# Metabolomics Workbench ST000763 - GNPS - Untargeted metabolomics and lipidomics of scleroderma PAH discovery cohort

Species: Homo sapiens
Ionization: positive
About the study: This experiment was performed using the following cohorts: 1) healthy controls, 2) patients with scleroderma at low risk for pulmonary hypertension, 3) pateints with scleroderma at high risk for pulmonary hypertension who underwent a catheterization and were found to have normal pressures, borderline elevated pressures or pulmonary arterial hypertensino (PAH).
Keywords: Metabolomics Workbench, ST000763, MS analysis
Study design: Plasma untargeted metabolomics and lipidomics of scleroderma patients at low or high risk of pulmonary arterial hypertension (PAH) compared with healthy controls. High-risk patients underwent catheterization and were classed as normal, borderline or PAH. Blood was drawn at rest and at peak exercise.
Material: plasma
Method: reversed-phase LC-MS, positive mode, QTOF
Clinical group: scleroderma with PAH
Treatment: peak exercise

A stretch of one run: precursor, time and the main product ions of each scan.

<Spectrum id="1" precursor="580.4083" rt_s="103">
<masses>184.073 504.344 522.355 580.405</masses>
<heights>12 6 100 19</heights>
</Spectrum>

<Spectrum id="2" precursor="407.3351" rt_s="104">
<masses>83.090 84.082 101.104 101.116 127.078 127.093 155.012 197.096 198.118 223.063 239.149 264.097 306.121 347.084 347.193 363.198 363.217 365.229 366.026 407.337</masses>
<heights>6 15 6 4 5 7 11 9 9 13 31 14 11 12 100 4 4 4 12 28</heights>
</Spectrum>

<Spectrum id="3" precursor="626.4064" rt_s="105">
<masses>95.087 100.114 113.097 212.202 415.210 415.360 463.220 485.268 514.315 527.299 544.336 566.318 626.406</masses>
<heights>3 9 63 5 3 3 9 12 13 6 38 6 100</heights>
</Spectrum>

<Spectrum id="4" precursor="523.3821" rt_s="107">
<masses>104.108 105.111 125.001 184.074 185.077 340.296 505.348</masses>
<heights>19 5 6 100 28 7 56</heights>
</Spectrum>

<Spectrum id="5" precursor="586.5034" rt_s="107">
<masses>59.063 60.066 113.097 127.113 133.097 171.148 172.154 189.165 207.178 225.182 263.205 263.239 270.246 281.248 299.261 317.274 361.227 362.239 474.261 505.425 528.361 533.458 541.429 544.332 551.485 566.326 569.448 586.504</masses>
<heights>16 4 7 8 3 7 8 5 4 9 3 5 5 42 20 15 5 24 6 4 4 6 11 3 6 6 3 100</heights>
</Spectrum>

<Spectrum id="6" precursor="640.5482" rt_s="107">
<masses>100.113 127.113 281.250 317.271 580.408 623.452 640.550</masses>
<heights>22 1 2 1 6 3 100</heights>
</Spectrum>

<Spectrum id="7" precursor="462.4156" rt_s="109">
<masses>83.085 100.114 281.183 282.177 325.057 341.006 342.189 379.208 389.125 401.197 402.208 445.106 445.135 445.226 462.417</masses>
<heights>9 33 8 5 3 10 8 6 10 7 48 10 5 31 100</heights>
</Spectrum>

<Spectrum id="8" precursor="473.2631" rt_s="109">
<masses>59.062 59.070 119.093 473.266</masses>
<heights>3 5 7 100</heights>
</Spectrum>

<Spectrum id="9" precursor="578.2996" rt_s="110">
<masses>88.076 88.113 183.042 229.003 379.109 435.170 449.164 457.200 491.214 491.237 518.265</masses>
<heights>4 31 11 30 7 100 5 17 5 25 6</heights>
</Spectrum>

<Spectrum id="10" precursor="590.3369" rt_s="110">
<masses>100.113 183.042 229.001 379.105 435.170 491.229 590.334</masses>
<heights>6 7 26 6 100 28 59</heights>
</Spectrum>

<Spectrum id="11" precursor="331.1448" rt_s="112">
<masses>91.056 98.985 149.025 150.027 174.987 176.989 205.099 220.125 223.150 235.147 237.161 313.133 314.150 331.147</masses>
<heights>5 13 7 4 6 8 8 71 4 100 10 8 7 4</heights>
</Spectrum>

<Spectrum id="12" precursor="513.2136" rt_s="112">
<masses>393.181 457.154 513.215</masses>
<heights>5 100 36</heights>
</Spectrum>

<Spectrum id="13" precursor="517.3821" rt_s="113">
<masses>100.110 104.109 105.120 119.084 161.016 328.294 377.099 397.165 413.263 414.273 435.174 457.155 457.279 457.299 458.297 499.377 517.378</masses>
<heights>1 1 1 6 1 3 1 4 2 2 1 1 1 1 12 2 100</heights>
</Spectrum>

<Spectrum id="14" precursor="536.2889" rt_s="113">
<masses>165.032 183.041 229.003 326.965 379.112 417.153 435.172 477.182 491.234 536.284</masses>
<heights>7 16 32 4 7 5 100 5 37 26</heights>
</Spectrum>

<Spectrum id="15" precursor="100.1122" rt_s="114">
<masses>55.058 83.087 100.114</masses>
<heights>100 73 66</heights>
</Spectrum>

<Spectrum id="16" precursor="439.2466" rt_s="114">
<masses>207.104 263.124 319.193 379.215 439.247</masses>
<heights>4 5 100 14 41</heights>
</Spectrum>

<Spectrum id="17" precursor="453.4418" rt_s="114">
<masses>59.062 100.113 133.090 239.152 240.155 260.254 336.326 393.206 400.336 418.339 453.441</masses>
<heights>2 38 8 7 15 5 16 11 11 9 100</heights>
</Spectrum>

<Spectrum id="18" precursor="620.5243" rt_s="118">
<masses>100.112 213.050 259.011 409.121 465.180 503.409 521.238 533.278 620.524</masses>
<heights>6 8 15 6 100 4 16 7 16</heights>
</Spectrum>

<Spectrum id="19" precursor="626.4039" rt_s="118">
<masses>100.112 104.109 113.098 184.072 212.201 397.381 415.198 492.341 510.255 514.312 514.325 527.303 527.412 529.105 566.243 566.264 568.375 609.228 609.458 626.403</masses>
<heights>11 8 80 6 9 4 8 7 7 21 3 14 7 16 4 19 5 16 5 100</heights>
</Spectrum>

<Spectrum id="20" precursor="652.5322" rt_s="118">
<masses>100.113 184.075 327.281 371.222 433.208 473.260 492.271 510.361 532.346 548.296 548.321 570.346 592.260 592.378 594.350 594.389 596.265 609.202 652.536</masses>
<heights>5 4 1 3 2 2 3 9 6 17 3 2 2 2 3 8 6 1 100</heights>
</Spectrum>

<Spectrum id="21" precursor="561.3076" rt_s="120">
<masses>59.063 104.112 561.312</masses>
<heights>11 1 100</heights>
</Spectrum>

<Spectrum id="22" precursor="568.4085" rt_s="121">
<masses>184.074 492.346 510.356 568.410</masses>
<heights>13 7 100 12</heights>
</Spectrum>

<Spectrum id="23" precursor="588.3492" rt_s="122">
<masses>83.087 100.113 377.091 433.154 532.257</masses>
<heights>4 60 13 100 6</heights>
</Spectrum>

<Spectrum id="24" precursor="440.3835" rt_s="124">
<masses>89.063 90.065 100.111 133.088 134.091 135.092 179.116 239.151 240.153 241.153 311.119 320.194 341.222 387.336 405.316 423.221 423.251 423.361 440.382</masses>
<heights>7 4 4 13 6 2 3 20 35 30 2 2 2 3 3 3 3 34 100</heights>
</Spectrum>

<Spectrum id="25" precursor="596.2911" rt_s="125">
<masses>88.078 88.113 184.078 223.050 417.155 467.211 499.077 509.205 533.215 535.192 536.177 536.279 578.468 596.283</masses>
<heights>26 29 2 4 12 5 5 5 4 6 11 1 3 100</heights>
</Spectrum>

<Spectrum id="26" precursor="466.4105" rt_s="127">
<masses>81.076 89.060 121.099 151.153 189.169 195.124 239.148 265.222 279.231 317.256 319.253 329.242 334.202 365.159 389.339 395.339 403.362 406.192 413.339 421.351 431.351 449.363 466.407</masses>
<heights>4 2 3 3 2 2 12 3 6 4 4 5 3 9 8 9 18 8 37 3 37 51 100</heights>
</Spectrum>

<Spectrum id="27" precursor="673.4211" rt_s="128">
<masses>133.085 143.119 143.155 177.107 459.284 460.293 490.366 553.438 574.396 613.271 614.353 656.519 673.419</masses>
<heights>7 23 100 5 11 28 5 8 6 11 12 19 39</heights>
</Spectrum>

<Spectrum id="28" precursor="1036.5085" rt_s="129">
<masses>119.087 397.202 531.275 547.269 548.299 1036.506</masses>
<heights>5 6 100 5 43 32</heights>
</Spectrum>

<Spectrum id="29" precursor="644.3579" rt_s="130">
<masses>114.090 119.086 133.077 263.119 295.193 397.202 411.180 459.271 461.327 473.145 524.268 531.272 546.344 584.260 584.282 584.370 585.331 603.225 608.368 609.441 627.287 627.457 627.492 644.354</masses>
<heights>4 12 13 6 4 4 17 9 9 4 5 56 4 14 19 2 6 19 3 5 3 5 3 100</heights>
</Spectrum>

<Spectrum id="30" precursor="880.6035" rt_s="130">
<masses>119.086 151.097 333.297 350.326 397.203 531.272 548.301 880.605</masses>
<heights>7 4 8 8 9 100 47 10</heights>
</Spectrum>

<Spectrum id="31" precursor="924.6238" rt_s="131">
<masses>195.122 377.325 394.352 531.291 668.374 864.605 866.604</masses>
<heights>24 59 100 4 14 13 6</heights>
</Spectrum>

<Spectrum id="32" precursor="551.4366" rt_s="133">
<masses>119.085 120.090 295.193 534.285 551.434</masses>
<heights>7 4 100 33 56</heights>
</Spectrum>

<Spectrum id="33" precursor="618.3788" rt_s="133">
<masses>88.077 88.113 119.084 133.066 243.102 263.130 301.945 397.198 531.268 558.361 558.445 559.139 559.159</masses>
<heights>40 100 45 17 7 16 5 28 98 7 31 7 13</heights>
</Spectrum>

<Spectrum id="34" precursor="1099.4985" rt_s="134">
<masses>569.223 979.549 1039.377 1099.495</masses>
<heights>100 5 10 25</heights>
</Spectrum>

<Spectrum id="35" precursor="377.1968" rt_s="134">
<masses>256.967 295.193 317.035 319.206 321.041 377.197</masses>
<heights>59 20 4 3 4 100</heights>
</Spectrum>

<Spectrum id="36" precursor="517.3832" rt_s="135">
<masses>133.065 134.069 205.044 223.054 237.149 239.159 261.124 271.201 295.194 297.121 321.251 349.059 349.196 350.187 405.123 457.264 461.149 461.185 500.251 517.384</masses>
<heights>7 2 2 8 15 10 2 6 5 3 3 2 2 5 22 3 2 48 3 100</heights>
</Spectrum>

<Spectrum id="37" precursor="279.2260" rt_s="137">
<masses>98.976 149.023 158.996 159.033 201.047 205.087 219.018 219.053 219.092 279.225</masses>
<heights>100 68 64 66 47 10 6 23 18 8</heights>
</Spectrum>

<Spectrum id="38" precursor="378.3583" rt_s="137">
<masses>100.114 151.099 201.049 256.964 257.966 279.094 295.183 318.031 378.358</masses>
<heights>15 5 14 13 13 100 18 7 37</heights>
</Spectrum>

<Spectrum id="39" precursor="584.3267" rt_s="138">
<masses>89.063 100.113 133.087 177.112 221.138 327.202 371.229 485.227 526.360 567.445 584.324</masses>
<heights>8 6 17 12 6 4 100 7 5 18 41</heights>
</Spectrum>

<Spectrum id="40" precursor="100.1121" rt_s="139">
<masses>53.042 55.058 83.088 100.115</masses>
<heights>4 100 75 65</heights>
</Spectrum>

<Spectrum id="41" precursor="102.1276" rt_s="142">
<masses>58.068 60.048 60.084 74.100 102.129</masses>
<heights>11 90 16 6 100</heights>
</Spectrum>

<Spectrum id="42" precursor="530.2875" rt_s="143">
<masses>104.109 119.085 131.006 161.021 177.095 185.098 201.093 277.160 319.175 341.304 379.189 427.269 427.285 429.147 471.304 485.225 530.295</masses>
<heights>12 8 5 6 5 7 9 4 20 12 29 5 20 9 100 10 26</heights>
</Spectrum>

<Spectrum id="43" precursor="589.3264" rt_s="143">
<masses>59.063 487.305 531.267 587.557 589.327</masses>
<heights>12 1 2 1 100</heights>
</Spectrum>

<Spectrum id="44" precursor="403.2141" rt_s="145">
<masses>123.043 129.018 157.020 185.079 269.134 321.184 321.217 329.167 343.202 403.215</masses>
<heights>2 6 1 6 3 1 3 7 14 100</heights>
</Spectrum>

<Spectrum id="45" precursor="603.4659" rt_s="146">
<masses>321.211 603.466</masses>
<heights>100 69</heights>
</Spectrum>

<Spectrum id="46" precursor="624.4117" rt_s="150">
<masses>59.064 83.090 100.113 309.208 564.159 564.345 624.413</masses>
<heights>24 3 6 7 27 7 100</heights>
</Spectrum>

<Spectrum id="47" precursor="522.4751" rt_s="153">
<masses>88.076 88.114 104.105 132.142 184.071 504.339 504.406 505.234 522.477</masses>
<heights>16 46 13 5 46 100 57 29 58</heights>
</Spectrum>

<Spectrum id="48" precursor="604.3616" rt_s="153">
<masses>74.100 119.089 133.067 263.119 531.283 604.365</masses>
<heights>20 4 3 2 8 100</heights>
</Spectrum>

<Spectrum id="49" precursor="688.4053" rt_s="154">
<masses>133.086 184.073 185.093 225.100 227.120 265.254 307.083 307.108 325.112 339.078 353.100 371.117 389.121 503.301 554.242 625.363 628.391 628.419 653.338 653.356 653.384 653.464 671.313 671.348 671.481</masses>
<heights>25 48 75 16 8 4 5 5 10 20 5 21 16 100 13 33 27 13 21 34 86 27 7 59 14</heights>
</Spectrum>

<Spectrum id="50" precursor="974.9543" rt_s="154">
<masses>581.245 637.307 638.308 639.320 654.335 655.329 659.285 974.961</masses>
<heights>14 100 12 4 24 5 78 61</heights>
</Spectrum>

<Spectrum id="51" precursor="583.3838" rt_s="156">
<masses>219.174 527.179 527.199 583.385</masses>
<heights>100 6 5 66</heights>
</Spectrum>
